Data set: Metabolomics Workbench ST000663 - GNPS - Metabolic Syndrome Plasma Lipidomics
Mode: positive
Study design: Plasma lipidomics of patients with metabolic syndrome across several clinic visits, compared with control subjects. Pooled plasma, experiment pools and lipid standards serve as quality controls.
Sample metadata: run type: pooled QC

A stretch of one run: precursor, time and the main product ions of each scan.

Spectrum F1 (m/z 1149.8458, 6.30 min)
184.0733 | 10 / 758.5665 | 100 / 759.5706 | 68 / 760.5731 | 3 / 780.5494 | 7 / 781.5508 | 8 / 782.5634 | 45 / 783.5682 | 20 / 1149.8351 | 19

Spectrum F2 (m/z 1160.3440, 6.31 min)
184.0722 | 8 / 575.5201 | 2 / 597.4786 | 2 / 621.4814 | 5 / 721.4695 | 5 / 722.4764 | 2 / 745.4672 | 3 / 758.5677 | 49 / 759.5677 | 9 / 768.5630 | 2 / 770.5657 | 3 / 780.5491 | 87 / 781.5493 | 23 / 781.5953 | 3 / 782.5670 | 26 / 783.5839 | 3 / 804.5458 | 29 / 1160.3324 | 100

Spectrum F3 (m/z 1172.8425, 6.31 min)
184.0729 | 7 / 721.4623 | 3 / 758.5666 | 29 / 759.5648 | 8 / 760.5740 | 2 / 771.5003 | 3 / 780.5511 | 36 / 781.5540 | 20 / 782.5633 | 100 / 783.5709 | 6 / 784.6055 | 2 / 793.5911 | 6 / 795.5683 | 3 / 804.5186 | 3 / 804.5577 | 16 / 805.5375 | 11 / 805.5669 | 3 / 806.5524 | 4 / 830.5727 | 3 / 1172.8300 | 58

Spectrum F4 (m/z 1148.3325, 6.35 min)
184.0726 | 7 / 597.4759 | 3 / 721.4885 | 2 / 746.5576 | 4 / 758.5645 | 100 / 759.5707 | 10 / 760.5731 | 7 / 780.5466 | 98 / 784.5806 | 5 / 1148.3330 | 99

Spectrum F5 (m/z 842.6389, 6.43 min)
184.0733 | 10 / 784.5823 | 100 / 842.6288 | 19

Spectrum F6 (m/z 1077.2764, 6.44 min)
223.0650 | 3 / 281.0452 | 4 / 297.0831 | 1 / 299.0656 | 2 / 341.0160 | 3 / 342.0234 | 1 / 355.0676 | 10 / 356.0722 | 9 / 357.0593 | 5 / 358.0582 | 1 / 371.1026 | 13 / 372.1021 | 11 / 373.0982 | 9 / 374.0881 | 2 / 415.0337 | 2 / 416.0370 | 2 / 429.0868 | 6 / 430.0923 | 5 / 431.0918 | 2 / 445.1125 | 2 / 445.1303 | 1 / 446.1152 | 6 / 447.1074 | 2 / 447.1234 | 3 / 448.1191 | 6 / 504.1105 | 2 / 520.1423 | 3 / 521.1404 | 3 / 597.1281 | 3 / 728.1460 | 4 / 784.5874 | 3 / 785.6096 | 2 / 806.5749 | 4 / 1024.2252 | 3 / 1073.7672 | 1 / 1077.2732 | 100

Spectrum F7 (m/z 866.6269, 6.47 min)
184.0737 | 11 / 806.5616 | 2 / 808.5839 | 100 / 866.6301 | 19

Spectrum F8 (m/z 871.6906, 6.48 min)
184.0738 | 10 / 784.5836 | 100

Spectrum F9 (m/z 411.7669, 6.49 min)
150.0297 | 14 / 319.2036 | 30 / 337.1974 | 10 / 345.2170 | 100

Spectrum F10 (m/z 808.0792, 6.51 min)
124.9973 | 3 / 146.9817 | 9 / 184.0723 | 100 / 602.5118 | 12 / 602.5393 | 4 / 623.5015 | 24 / 624.5048 | 61 / 647.5106 | 3 / 747.5016 | 7 / 748.4947 | 87 / 771.5010 | 3 / 777.0479 | 5 / 783.5823 | 4 / 784.5884 | 29 / 785.5890 | 23 / 806.5659 | 30

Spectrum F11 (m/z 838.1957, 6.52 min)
147.0592 | 1 / 184.0742 | 24 / 355.0599 | 2 / 355.0772 | 3 / 357.0599 | 14 / 371.1025 | 12 / 372.1069 | 2 / 400.9860 | 3 / 475.0161 | 12 / 491.0380 | 5 / 528.3373 | 13 / 563.0732 | 17 / 565.0611 | 31 / 566.3751 | 6 / 581.1003 | 2 / 602.5445 | 6 / 662.4435 | 4 / 662.9413 | 4 / 787.1441 | 9 / 803.1388 | 11 / 803.1644 | 20 / 807.0562 | 18 / 808.0193 | 2 / 808.0514 | 7 / 838.2008 | 100

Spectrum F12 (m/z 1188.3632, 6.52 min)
184.0723 | 4 / 623.5021 | 1 / 737.6253 | 1 / 748.4896 | 1 / 753.5699 | 1 / 753.6028 | 2 / 754.6094 | 2 / 766.5811 | 1 / 767.5642 | 2 / 772.5779 | 5 / 773.5602 | 1 / 773.5799 | 1 / 781.5393 | 1 / 782.5655 | 2 / 784.5778 | 25 / 785.5879 | 10 / 786.5954 | 5 / 788.5504 | 2 / 804.5268 | 1 / 806.5575 | 9 / 806.5886 | 6 / 807.5412 | 2 / 807.5734 | 7 / 808.5874 | 7 / 809.5806 | 4 / 814.6080 | 1 / 832.5565 | 3 / 1156.8669 | 2 / 1184.4998 | 1 / 1188.3564 | 100
